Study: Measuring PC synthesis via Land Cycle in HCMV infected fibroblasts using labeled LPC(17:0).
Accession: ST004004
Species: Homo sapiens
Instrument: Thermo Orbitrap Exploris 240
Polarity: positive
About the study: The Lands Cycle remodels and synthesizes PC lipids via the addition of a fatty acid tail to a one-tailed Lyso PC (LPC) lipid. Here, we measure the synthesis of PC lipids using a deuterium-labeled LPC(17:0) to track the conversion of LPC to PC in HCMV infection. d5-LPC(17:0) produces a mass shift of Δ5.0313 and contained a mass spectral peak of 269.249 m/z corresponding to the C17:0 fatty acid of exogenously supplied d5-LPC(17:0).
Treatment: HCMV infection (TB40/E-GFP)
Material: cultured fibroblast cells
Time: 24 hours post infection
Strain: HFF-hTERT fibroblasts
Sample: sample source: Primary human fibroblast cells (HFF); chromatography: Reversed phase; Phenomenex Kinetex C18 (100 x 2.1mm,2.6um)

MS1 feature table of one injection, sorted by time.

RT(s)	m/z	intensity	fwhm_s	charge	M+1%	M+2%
704	697.591	4.8e5	5	1	67	26
704	728.633	3.4e5	5	1	55	-
704	787.560	2.5e5	5	1	41	-
704	1311.172	2.5e5	3	-	-	-
704	1110.853	1.5e5	5	-	-	-
704	777.531	1.4e5	5	-	-	-
704	467.262	8.6e4	63	-	-	-
704	490.316	7.2e4	26	-	-	-
704	704.515	6.9e4	35	-	-	-
704	681.483	6.7e4	4	-	-	-
704	1048.832	6.4e4	15	-	-	-
704	796.696	6.3e5	4	1	61	-
704	770.644	1.9e5	5	1	64	-
704	1104.895	1.8e5	4	1	53	-
704	964.737	1.7e5	12	1	65	-
704	804.550	1.5e5	3	-	-	-
704	1432.133	1.3e5	3	-	-	-
704	884.769	1.3e5	8	1	85	-
704	1109.850	1.2e5	5	-	-	-
704	243.211	9.2e4	18	-	-	-
704	312.326	7.6e4	30	-	-	-
704	718.530	5.8e4	27	-	-	-
704	969.693	5.8e4	8	-	-	-
704	599.503	5.3e4	7	-	-	-
705	726.618	1.2e5	4	-	-	-
705	971.727	1.0e5	7	-	-	-
705	355.070	9.2e4	44	-	-	-
705	546.359	8.0e4	30	-	-	-
705	228.965	7.5e4	3	-	-	-
705	447.156	6.2e4	31	-	-	-
706	940.831	5.8e5	7	1	72	-
706	919.713	4.9e5	6	1	58	20
706	843.682	1.5e5	6	-	-	-
706	612.181	1.4e5	44	-	-	-
706	934.784	1.0e5	7	-	-	-
706	335.279	5.5e4	42	-	-	-
707	892.831	4.3e5	6	1	43	-
707	864.800	2.4e5	6	1	61	-
707	926.798	2.2e5	7	1	34	-
707	1342.143	1.7e5	4	-	-	-
707	865.724	6.6e4	4	-	-	-
707	493.258	5.4e4	39	-	-	-
708	1573.429	2.9e5	5	1	109	102
708	1572.429	1.8e5	4	-	-	-
708	1035.834	1.1e5	4	1	93	-
708	484.275	7.2e4	23	-	-	-
708	626.232	6.5e4	10	-	-	-
708	918.701	6.3e4	7	-	-	-
708	661.531	5.7e5	5	1	48	-
708	926.852	3.5e5	8	1	64	-
708	1891.699	2.8e5	3	-	-	-
708	860.769	2.7e5	11	1	64	-
708	1284.100	1.5e5	4	1	62	-
708	1027.972	1.0e5	11	-	-	-
708	878.831	8.7e4	6	1	60	-
709	710.680	4.5e5	6	1	46	-
709	682.649	3.5e5	6	1	54	-
709	1313.187	2.5e5	4	1	96	64
709	910.784	2.0e5	7	1	73	-
709	427.173	1.9e5	155	-	-	-
709	722.680	1.3e5	4	-	-	-
709	696.665	9.8e4	4	-	-	-
709	258.270	8.8e4	50	-	-	-
709	532.448	6.1e4	12	-	-	-
709	654.618	5.6e4	4	-	-	-
710	1318.143	4.6e5	4	1	87	48
710	711.547	4.5e5	4	1	45	24
710	875.779	1.5e5	2	-	-	-
710	673.591	1.3e5	4	1	45	-
710	746.680	1.3e5	5	1	71	-
710	464.373	9.4e4	43	-	-	-
710	763.561	8.0e4	3	-	-	-
711	760.696	5.9e5	4	1	46	-
711	732.665	4.4e5	4	1	53	18
711	704.633	8.3e4	5	-	-	-
712	890.815	4.3e5	7	1	65	-
712	964.831	1.7e5	8	1	88	-
712	531.462	8.0e4	23	-	-	-
712	977.755	6.8e4	8	-	-	-
712	527.320	6.2e4	25	-	-	-
713	869.698	2.4e5	8	1	65	-
713	943.714	2.2e5	4	1	64	-
713	904.831	1.9e5	11	1	70	-
713	660.352	6.6e4	19	-	-	-
713	992.863	2.9e5	5	1	85	-
713	894.847	2.6e5	5	1	50	-
713	996.800	1.6e5	7	-	-	-
713	441.298	5.5e4	8	-	-	-
713	1080.894	5.4e4	4	-	-	-
714	810.753	6.0e5	7	1	54	21
714	743.644	5.0e5	6	-	-	-
714	744.648	3.8e5	5	1	27	-
714	815.709	1.1e5	4	-	-	-
714	728.633	1.1e5	5	-	-	-
714	575.503	8.8e4	16	-	-	-
714	470.369	6.8e4	19	-	-	-
714	764.639	6.7e4	9	-	-	-
714	881.835	6.4e4	4	-	-	-
714	435.322	5.5e4	21	-	-	-
714	1106.910	5.3e4	4	-	-	-
715	692.634	4.5e5	4	1	57	18
715	772.695	4.3e5	5	1	59	-
715	697.589	3.7e5	5	1	59	12
715	776.727	3.5e5	4	1	59	-
715	1420.189	3.3e5	4	1	107	-
715	1415.234	3.3e5	4	1	106	58
715	699.607	2.8e5	5	1	55	-
715	789.576	1.9e5	4	1	43	-
715	730.649	1.7e5	4	-	-	-
715	772.659	1.3e5	3	-	-	-
715	1111.866	1.0e5	5	-	-	-
715	507.365	9.1e4	89	-	-	-
715	660.614	7.9e4	29	-	-	-
715	780.551	7.9e4	7	-	-	-
715	573.440	6.4e4	11	-	-	-
715	302.305	6.1e4	14	-	-	-
716	1371.177	6.0e5	3	1	53	-
716	1370.174	4.4e5	4	-	-	-
716	1365.219	3.2e5	3	1	123	45
716	498.400	1.1e5	39	-	-	-
716	806.566	8.4e4	5	-	-	-
716	734.681	8.2e4	3	-	-	-
716	497.381	6.6e4	29	-	-	-
716	287.273	6.4e4	3	-	-	-
717	678.618	3.8e5	6	1	47	-
717	1315.203	3.7e5	4	1	95	50
717	683.573	3.7e5	4	1	42	-
717	762.711	3.6e5	6	1	78	-
717	1332.158	1.0e5	6	1	126	-
717	960.800	9.0e4	4	-	-	-
717	1328.207	8.4e4	3	-	-	-
717	729.532	7.5e4	3	-	-	-
717	769.673	7.0e4	28	-	-	-
717	904.846	6.7e4	4	-	-	-
717	736.696	5.9e5	6	1	63	12
717	708.665	5.3e5	6	1	46	-
717	1320.158	4.9e5	4	1	102	44
717	953.755	4.5e5	6	1	63	-
717	1282.143	3.1e5	4	1	92	-
717	1018.878	1.8e5	7	1	67	-
717	748.696	1.7e5	7	-	-	-
717	693.627	1.5e5	3	1	53	-
717	722.680	1.5e5	6	1	55	-
717	1277.187	1.5e5	4	1	111	-
717	887.787	1.4e5	16	-	-	-
717	1061.850	1.0e5	7	1	105	-
717	649.591	1.0e5	9	-	-	-
717	503.356	7.0e4	116	-	-	-
717	431.243	6.8e4	39	-	-	-
718	973.804	4.0e5	6	-	-	-
718	930.847	3.2e5	9	-	-	-
718	972.800	3.2e5	17	-	-	-
718	712.696	2.0e5	6	1	60	-
718	1056.894	1.8e5	11	1	71	-
718	878.816	1.3e5	10	1	47	-
718	628.602	1.2e5	7	-	-	-
718	700.635	1.1e5	23	-	-	-
718	991.850	8.5e4	6	-	-	-
718	1529.327	7.9e4	4	-	-	-
718	751.561	7.2e4	13	-	-	-
718	451.361	6.3e4	53	-	-	-
718	367.336	5.3e4	6	-	-	-
719	920.863	6.0e5	6	1	80	21
719	841.724	2.3e5	6	1	79	-
719	969.730	1.1e5	6	1	71	-
719	577.519	7.6e4	11	-	-	-
719	441.298	6.6e4	12	-	-	-
720	895.714	5.1e5	6	1	56	19
720	683.318	9.1e4	34	-	-	-
720	579.402	7.4e4	6	-	-	-
720	857.698	7.0e4	3	-	-	-
721	929.755	6.4e5	6	1	56	21
721	994.878	3.4e5	6	1	72	-
721	998.816	3.4e5	7	1	69	-
721	966.847	2.0e5	7	-	-	-
721	886.784	1.9e5	17	-	-	-
721	704.633	1.4e5	6	-	-	-
721	945.730	1.3e5	4	1	62	73
721	601.521	1.1e5	10	-	-	-
721	550.217	7.9e4	6	-	-	-
721	700.252	6.6e4	11	-	-	-
721	574.316	5.8e4	8	-	-	-
721	1003.771	5.3e4	5	-	-	-
722	1082.910	1.7e5	5	1	70	-
722	442.295	5.8e4	13	-	-	-
722	737.563	2.8e5	4	-	-	-
722	1647.447	2.6e5	3	1	97	99
722	1646.447	1.4e5	4	-	-	-
722	1308.158	1.2e5	4	1	78	-
722	725.365	6.5e4	95	3	121	-
723	786.712	2.0e5	5	-	-	-
723	675.548	1.8e5	6	-	-	-
723	1296.158	1.5e5	3	1	105	51
723	724.696	1.5e5	5	1	53	-
723	696.665	1.4e5	3	-	-	-
724	936.800	2.1e5	11	1	60	-
724	913.803	1.4e5	12	-	-	-
724	973.743	8.8e4	7	1	67	-
724	1024.831	8.7e4	8	-	-	-
724	704.515	8.3e4	12	-	-	-
